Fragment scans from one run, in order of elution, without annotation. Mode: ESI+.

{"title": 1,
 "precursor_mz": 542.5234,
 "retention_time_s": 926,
 "data": {"270.2779": 1.00, "256.2622": 0.73, "524.5041": 0.72, "252.2700": 0.64, "506.4955": 0.61, "238.2511": 0.34, "525.5085": 0.25, "254.2483": 0.23, "268.2618": 0.18, "507.5032": 0.17, "288.2885": 0.17, "257.2691": 0.16, "271.2806": 0.16, "109.0990": 0.14, "226.2557": 0.14, "253.2687": 0.13, "284.3019": 0.12, "239.2538": 0.11, "240.2672": 0.11, "312.2891": 0.10, "540.5375": 0.09, "488.4848": 0.09, "250.2540": 0.09, "274.2699": 0.08, "298.2682": 0.08, "283.2708": 0.08, "285.3004": 0.08, "240.1936": 0.07}}

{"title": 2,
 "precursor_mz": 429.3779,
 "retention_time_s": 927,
 "data": {"165.0907": 1.00, "177.0908": 0.32, "191.1059": 0.23, "163.1108": 0.21, "149.0939": 0.20, "205.1210": 0.17, "137.0967": 0.12, "175.1109": 0.12, "166.0899": 0.08, "139.0758": 0.07, "176.0858": 0.07, "109.0991": 0.07, "219.1413": 0.07, "173.0922": 0.06, "187.1157": 0.06, "192.1077": 0.06, "233.1547": 0.06, "177.1311": 0.05, "135.0798": 0.05, "189.1285": 0.04, "151.0742": 0.04, "179.1047": 0.04, "229.1621": 0.04, "173.1320": 0.03, "150.0974": 0.03, "204.1052": 0.03, "201.1273": 0.03, "401.3360": 0.03}}

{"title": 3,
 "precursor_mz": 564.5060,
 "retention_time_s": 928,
 "data": {"310.3107": 1.00, "282.2792": 0.80, "159.1168": 0.22, "283.2804": 0.20, "281.2982": 0.19, "327.3346": 0.19, "257.2251": 0.17, "145.1011": 0.17, "274.2509": 0.14, "299.3043": 0.12, "262.2502": 0.11, "133.0965": 0.10, "95.0858": 0.09, "257.1921": 0.08, "320.2230": 0.08, "179.1763": 0.08, "175.1129": 0.08, "309.3328": 0.08, "119.0787": 0.08, "371.1146": 0.08, "231.2162": 0.07, "311.3174": 0.07, "122.0975": 0.07, "217.1891": 0.07, "205.1935": 0.06, "275.2394": 0.06, "276.2316": 0.06, "352.2690": 0.06}}

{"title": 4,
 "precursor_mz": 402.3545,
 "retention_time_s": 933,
 "data": {"137.0587": 1.00, "177.0910": 0.80, "138.0661": 0.41, "136.0486": 0.30, "191.1048": 0.13, "109.0626": 0.11, "163.0756": 0.10, "150.0672": 0.10, "178.0963": 0.08, "192.1138": 0.07, "123.0421": 0.07, "116.9719": 0.06, "162.0648": 0.05, "107.0464": 0.04, "149.0568": 0.04, "135.0792": 0.04, "96.0162": 0.04, "108.0516": 0.03, "204.1732": 0.03, "149.0927": 0.02, "151.0710": 0.02, "115.9566": 0.02, "331.9510": 0.02, "179.0955": 0.02}}

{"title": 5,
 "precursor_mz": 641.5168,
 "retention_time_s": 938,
 "data": {"237.2212": 1.00, "294.2424": 0.42, "266.2473": 0.38, "145.0594": 0.34, "312.2534": 0.21, "381.2747": 0.20, "238.2247": 0.19, "106.0492": 0.16, "399.2856": 0.13, "163.0705": 0.13, "267.2511": 0.12, "295.2475": 0.08, "313.2550": 0.05, "219.2099": 0.04, "116.0322": 0.04, "382.2813": 0.04, "284.2578": 0.04, "146.0619": 0.03, "233.2269": 0.03, "623.4979": 0.03, "280.2609": 0.03, "137.1302": 0.03, "187.0702": 0.03, "109.1017": 0.02, "123.1151": 0.02, "330.2703": 0.02, "149.1299": 0.02, "395.2868": 0.02}}

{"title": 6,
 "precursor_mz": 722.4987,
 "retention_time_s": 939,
 "data": {"495.2652": 1.00, "551.3239": 0.98, "607.3876": 0.75, "685.4342": 0.48, "663.4561": 0.47, "608.3918": 0.42, "496.2680": 0.37, "552.3315": 0.36, "439.1998": 0.24, "148.9965": 0.14, "664.4554": 0.11, "553.3350": 0.08, "440.2055": 0.07, "609.3893": 0.07, "363.1696": 0.06, "383.1471": 0.06, "597.4828": 0.05, "607.3107": 0.05, "665.4631": 0.05, "497.2657": 0.04, "595.4694": 0.03, "495.1624": 0.03, "554.3308": 0.03, "496.1941": 0.03, "361.1076": 0.03, "598.4836": 0.03, "686.4483": 0.03, "643.4241": 0.03}}

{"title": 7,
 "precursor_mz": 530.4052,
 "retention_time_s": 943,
 "data": {"165.0905": 1.00, "430.3817": 0.57, "164.0836": 0.38, "265.1060": 0.27, "205.1208": 0.19, "431.3829": 0.18, "256.2660": 0.13, "166.0904": 0.12, "136.0902": 0.09, "238.2547": 0.09, "149.0941": 0.08, "510.4877": 0.08, "147.0825": 0.08, "272.2599": 0.08, "219.1420": 0.06, "511.5117": 0.06, "430.3050": 0.06, "137.0973": 0.06, "266.1154": 0.06, "109.0965": 0.05, "189.1237": 0.05}}

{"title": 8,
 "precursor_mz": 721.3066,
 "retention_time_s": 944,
 "data": {"553.3839": 1.00, "607.3914": 0.97, "551.3263": 0.95, "495.2671": 0.85, "663.4574": 0.47, "554.3862": 0.42, "496.2693": 0.40, "552.3331": 0.35, "608.3883": 0.33, "439.1968": 0.19, "664.4721": 0.12, "148.9939": 0.10, "555.3959": 0.08, "595.4792": 0.07, "608.3307": 0.06, "597.4836": 0.06, "609.3903": 0.06, "495.1764": 0.04, "145.0938": 0.04, "718.4301": 0.04, "223.0735": 0.04}}

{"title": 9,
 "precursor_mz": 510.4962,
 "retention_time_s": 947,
 "data": {"264.2683": 1.00, "252.2734": 0.22, "250.2550": 0.17, "265.2704": 0.17, "236.2376": 0.15, "282.2757": 0.11, "283.2669": 0.06, "256.2663": 0.06, "251.2576": 0.05, "268.2589": 0.04, "240.9383": 0.04, "311.2875": 0.04, "284.8044": 0.04, "282.8206": 0.04}}

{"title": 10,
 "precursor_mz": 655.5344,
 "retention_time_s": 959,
 "data": {"280.2621": 1.00, "308.2582": 0.98, "145.0601": 0.89, "251.2364": 0.70, "413.2989": 0.34, "233.2277": 0.33, "326.2663": 0.32, "395.2910": 0.31, "106.0493": 0.29, "309.2608": 0.23, "163.0698": 0.19, "281.2678": 0.16, "298.2712": 0.13, "330.2640": 0.12, "252.2380": 0.10, "146.0641": 0.09, "97.1001": 0.08, "193.1935": 0.07, "109.0976": 0.06, "312.2527": 0.06, "135.1161": 0.06, "234.2306": 0.06, "396.2922": 0.06, "163.1483": 0.06, "123.1150": 0.05, "151.1497": 0.05, "121.1007": 0.05, "327.2766": 0.05}}

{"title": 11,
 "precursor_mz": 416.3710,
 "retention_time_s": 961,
 "data": {"151.0749": 1.00, "150.0666": 0.28, "191.1077": 0.26, "152.0794": 0.14, "177.0914": 0.09, "164.0853": 0.05, "205.1240": 0.04, "123.0812": 0.03, "192.1119": 0.03, "122.0728": 0.02, "163.0725": 0.02, "135.0802": 0.02, "153.0858": 0.02, "119.0843": 0.02, "149.0971": 0.02, "137.0596": 0.01, "165.0901": 0.01, "176.0770": 0.01, "173.1008": 0.01, "178.0992": 0.01, "152.0506": 0.01, "206.1244": 0.01}}

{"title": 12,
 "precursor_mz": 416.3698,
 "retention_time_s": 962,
 "data": {"151.0748": 1.00, "191.1064": 0.26, "150.0664": 0.22, "416.3642": 0.16, "152.0796": 0.13, "177.0895": 0.06, "192.1080": 0.04, "123.0802": 0.03, "122.0717": 0.03, "205.1218": 0.03, "164.0840": 0.03, "165.0882": 0.02, "163.0747": 0.01, "137.0588": 0.01, "107.0458": 0.01, "153.0845": 0.01}}

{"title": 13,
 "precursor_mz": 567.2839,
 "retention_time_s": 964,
 "data": {"438.3465": 1.00, "236.2360": 0.89, "310.3096": 0.46, "282.2775": 0.37, "237.2424": 0.30, "439.3453": 0.22, "224.2361": 0.19, "283.2854": 0.16, "172.0495": 0.13, "327.3386": 0.11, "438.2844": 0.09, "490.4619": 0.08, "254.2389": 0.07, "311.3124": 0.06, "312.3262": 0.06, "302.3162": 0.05, "272.2599": 0.05}}

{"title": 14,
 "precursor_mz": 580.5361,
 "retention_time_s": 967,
 "data": {"580.5304": 1.00, "282.2784": 0.64, "335.2392": 0.11, "298.2835": 0.09, "336.2429": 0.09, "254.2816": 0.07, "283.2747": 0.07, "139.1120": 0.07, "545.4988": 0.07, "177.1053": 0.06, "158.1484": 0.05}}

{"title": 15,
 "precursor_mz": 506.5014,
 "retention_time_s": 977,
 "data": {"264.2675": 1.00, "265.2719": 0.22, "282.2812": 0.13, "252.2684": 0.10, "366.8114": 0.04, "107.0656": 0.04, "207.1358": 0.04}}

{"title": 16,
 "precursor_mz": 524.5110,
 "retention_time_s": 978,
 "data": {"264.2685": 1.00, "265.2734": 0.18, "282.2771": 0.15, "252.2685": 0.10, "283.2816": 0.04, "253.2737": 0.02, "242.2459": 0.02, "266.2681": 0.02, "135.1129": 0.01}}

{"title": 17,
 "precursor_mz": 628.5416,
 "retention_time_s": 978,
 "data": {"254.2474": 1.00, "611.5075": 0.25, "255.2497": 0.14, "347.2601": 0.13, "625.0468": 0.11, "626.0437": 0.10}}

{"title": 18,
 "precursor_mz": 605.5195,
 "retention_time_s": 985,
 "data": {"605.5116": 1.00, "323.2554": 0.57, "324.2566": 0.11, "603.5019": 0.04, "322.2492": 0.03, "602.4747": 0.03, "602.5217": 0.03}}

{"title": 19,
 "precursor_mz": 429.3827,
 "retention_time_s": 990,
 "data": {"165.0913": 1.00, "191.1057": 0.31, "205.1218": 0.22, "177.0915": 0.17, "219.1395": 0.17, "166.0937": 0.14, "159.1174": 0.10, "163.1089": 0.10, "427.2948": 0.10, "149.0949": 0.09, "175.1131": 0.07, "233.1546": 0.06, "163.0790": 0.06, "137.0974": 0.06, "189.1280": 0.06, "164.0807": 0.05, "177.1228": 0.05, "201.1288": 0.05, "179.1098": 0.05, "187.1133": 0.04, "176.0865": 0.04, "261.1871": 0.04, "193.1327": 0.04, "160.0897": 0.04, "203.1160": 0.04, "95.0872": 0.04, "117.0668": 0.04, "135.1149": 0.04}}

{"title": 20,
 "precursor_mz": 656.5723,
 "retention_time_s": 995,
 "data": {"282.2766": 1.00, "283.2873": 0.16, "654.5539": 0.15, "341.2528": 0.11, "264.2739": 0.11, "639.5451": 0.09, "235.1252": 0.09, "95.0805": 0.08}}

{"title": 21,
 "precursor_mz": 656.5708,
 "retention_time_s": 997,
 "data": {"656.5611": 1.00, "282.2776": 0.40, "283.2827": 0.11, "639.5331": 0.05, "264.2742": 0.04, "640.5269": 0.02, "638.5533": 0.02, "621.5275": 0.02, "121.1003": 0.02, "149.1255": 0.02, "626.5646": 0.02, "355.2583": 0.02, "275.2751": 0.02, "295.2328": 0.02, "627.5550": 0.01, "254.2845": 0.01, "345.2949": 0.01, "219.2084": 0.01, "123.1170": 0.01, "372.2879": 0.01, "653.1871": 0.01, "351.2554": 0.01}}

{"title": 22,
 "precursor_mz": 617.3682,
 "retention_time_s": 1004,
 "data": {"219.1761": 1.00, "615.5793": 0.94, "540.0045": 0.39, "477.9904": 0.36, "220.1783": 0.29, "336.1245": 0.24, "259.1732": 0.21, "475.9906": 0.21, "337.1209": 0.20, "219.1417": 0.20, "338.1365": 0.20, "558.0105": 0.18, "260.1776": 0.17, "477.9497": 0.17, "615.4827": 0.16, "557.9778": 0.15, "558.0504": 0.15, "203.1425": 0.14, "548.4860": 0.14, "199.0170": 0.13, "413.9796": 0.13}}

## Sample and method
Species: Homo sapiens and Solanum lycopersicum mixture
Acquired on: maXis
Material: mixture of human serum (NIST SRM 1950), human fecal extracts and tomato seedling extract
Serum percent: 0
Extract: 70/30 methanol/water, SPE Oasis HLB
Study: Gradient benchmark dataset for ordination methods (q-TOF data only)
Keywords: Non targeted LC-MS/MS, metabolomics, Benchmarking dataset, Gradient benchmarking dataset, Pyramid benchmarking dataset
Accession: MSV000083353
